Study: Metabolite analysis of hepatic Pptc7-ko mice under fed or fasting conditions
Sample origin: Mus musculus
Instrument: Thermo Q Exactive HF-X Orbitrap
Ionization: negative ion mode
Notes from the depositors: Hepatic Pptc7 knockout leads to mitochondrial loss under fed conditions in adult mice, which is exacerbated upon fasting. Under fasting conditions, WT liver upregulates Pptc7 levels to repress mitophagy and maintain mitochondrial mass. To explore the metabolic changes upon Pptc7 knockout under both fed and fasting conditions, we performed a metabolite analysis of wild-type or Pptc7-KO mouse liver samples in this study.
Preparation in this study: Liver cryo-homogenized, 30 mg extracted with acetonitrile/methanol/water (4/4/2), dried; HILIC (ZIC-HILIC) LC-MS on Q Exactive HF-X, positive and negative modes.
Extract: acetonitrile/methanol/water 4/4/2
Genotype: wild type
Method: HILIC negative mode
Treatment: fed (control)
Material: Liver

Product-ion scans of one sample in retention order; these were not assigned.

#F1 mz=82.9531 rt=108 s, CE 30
      Mass    rel_int
---------------------
   82.9531       1000
   66.9582         38

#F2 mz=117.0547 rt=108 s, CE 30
      Mass    rel_int
---------------------
  117.0547       1000
   99.9248        891
   71.0491        777

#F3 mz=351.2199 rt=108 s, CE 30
      Mass    rel_int
---------------------
  351.2173       1000
  255.2327        736
  273.1945        246
   61.9872         38
  274.8809         38
  332.8444         34
  292.8914         32
  176.9285         31

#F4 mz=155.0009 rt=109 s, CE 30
      Mass    rel_int
---------------------
   59.0127       1000

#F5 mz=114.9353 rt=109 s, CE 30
      Mass    rel_int
---------------------
  114.9353       1000
   97.9304          8

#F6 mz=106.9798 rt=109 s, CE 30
      Mass    rel_int
---------------------
  106.9799       1000
   79.9564        186
   80.9642         46

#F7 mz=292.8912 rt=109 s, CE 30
      Mass    rel_int
---------------------
  274.8809       1000
  292.8914        238
  232.9245        207

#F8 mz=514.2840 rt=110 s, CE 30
      Mass    rel_int
---------------------
  514.2843       1000

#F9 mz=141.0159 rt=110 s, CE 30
      Mass    rel_int
---------------------
   59.0127       1000
  141.0197        483

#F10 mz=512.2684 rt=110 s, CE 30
      Mass    rel_int
---------------------
  512.2687       1000
  434.8064          5

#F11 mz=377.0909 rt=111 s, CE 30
      Mass    rel_int
---------------------
   96.9591       1000
  243.0177        307
  244.0210        205
   61.9872        144
  274.8806         93
  317.8690         77
  292.8910         69
   97.9584         51
  314.8731         50
  360.1482         41

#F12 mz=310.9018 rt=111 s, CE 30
      Mass    rel_int
---------------------
  274.8808       1000
  292.8914        559

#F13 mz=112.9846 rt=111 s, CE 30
      Mass    rel_int
---------------------
   68.9947       1000
  112.9844         75

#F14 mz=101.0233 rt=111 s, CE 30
      Mass    rel_int
---------------------
  101.0234       1000
   73.0284         82
   57.0335         74
   59.0128         67
   73.8850         58
   58.0048         47
   92.0470         46

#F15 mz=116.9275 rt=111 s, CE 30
      Mass    rel_int
---------------------
  116.9275       1000
   99.9247        105
   71.0491        102

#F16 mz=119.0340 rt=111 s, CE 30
      Mass    rel_int
---------------------
   79.9562       1000
  101.9231        334
   61.9872        293
   79.9601        155
   85.8850        134

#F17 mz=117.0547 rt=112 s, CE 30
      Mass    rel_int
---------------------
  117.0547       1000
   99.9248        789
   71.0492        747

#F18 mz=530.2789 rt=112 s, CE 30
      Mass    rel_int
---------------------
  530.2794       1000
  122.9745         18
  150.0849         17
   92.8777         14
  141.0273         14
  123.1252         14
  127.1083         14
  178.8578         13

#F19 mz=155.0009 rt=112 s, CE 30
      Mass    rel_int
---------------------
   59.0127       1000

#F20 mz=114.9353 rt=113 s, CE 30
      Mass    rel_int
---------------------
  114.9354       1000
   97.9304         10

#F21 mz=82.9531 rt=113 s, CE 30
      Mass    rel_int
---------------------
   82.9531       1000
   66.9582         38

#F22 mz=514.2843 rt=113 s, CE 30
      Mass    rel_int
---------------------
  514.2844       1000
  513.5250          6

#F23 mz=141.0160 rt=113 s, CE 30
      Mass    rel_int
---------------------
   59.0127       1000
  141.0197        736
  124.9074         40

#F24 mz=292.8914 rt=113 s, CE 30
      Mass    rel_int
---------------------
  274.8808       1000
  292.8914        224
  232.9244        224

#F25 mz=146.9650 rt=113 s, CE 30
      Mass    rel_int
---------------------
   61.9872       1000
   57.9745         75

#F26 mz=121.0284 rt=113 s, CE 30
      Mass    rel_int
---------------------
  121.0286       1000
   79.9563         74
   77.0386         59
   56.0262         21
  107.0310         18

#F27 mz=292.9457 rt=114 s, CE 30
      Mass    rel_int
---------------------
  274.8808       1000
  232.9244        213

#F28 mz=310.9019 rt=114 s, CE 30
      Mass    rel_int
---------------------
  274.8808       1000
  292.8914        592

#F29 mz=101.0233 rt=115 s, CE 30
      Mass    rel_int
---------------------
  101.0234       1000
   73.0284        148
   57.0334         77
   70.8934         62

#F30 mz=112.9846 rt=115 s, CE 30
      Mass    rel_int
---------------------
   68.9946       1000
  112.9843         65

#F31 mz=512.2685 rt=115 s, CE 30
      Mass    rel_int
---------------------
  512.2686       1000
  434.8068          6

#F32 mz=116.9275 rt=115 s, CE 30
      Mass    rel_int
---------------------
  116.9276       1000
   71.0491        113
   99.9248        107
   59.0127          7

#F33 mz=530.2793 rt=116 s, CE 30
      Mass    rel_int
---------------------
  530.2795       1000
  122.9751         18
  505.0322         16
  441.4628         15
  179.9537         15
  205.0607         14
  401.0384         13
  396.0965         13
  125.8510         13

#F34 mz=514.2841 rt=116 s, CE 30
      Mass    rel_int
---------------------
  514.2844       1000

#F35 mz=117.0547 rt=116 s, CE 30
      Mass    rel_int
---------------------
  117.0547       1000
   71.0491        938
   99.9247        733

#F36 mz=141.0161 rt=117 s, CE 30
      Mass    rel_int
---------------------
   59.0128       1000
  141.0197        673

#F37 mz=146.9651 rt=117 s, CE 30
      Mass    rel_int
---------------------
   61.9872       1000
   57.9746         53

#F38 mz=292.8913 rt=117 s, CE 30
      Mass    rel_int
---------------------
  274.8808       1000
  292.8914        232
  232.9244        201

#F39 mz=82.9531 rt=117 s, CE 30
      Mass    rel_int
---------------------
   82.9531       1000
   66.9581         38

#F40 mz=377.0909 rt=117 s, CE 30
      Mass    rel_int
---------------------
   96.9591       1000
  243.0175        403
  244.0209        311
   61.9873        233
  317.8693        145
  274.8812        106
  124.0062        104
  314.8735         85
  334.1743         71
  295.8888         69
  292.8917         68
  277.8777         64
   97.9584         53
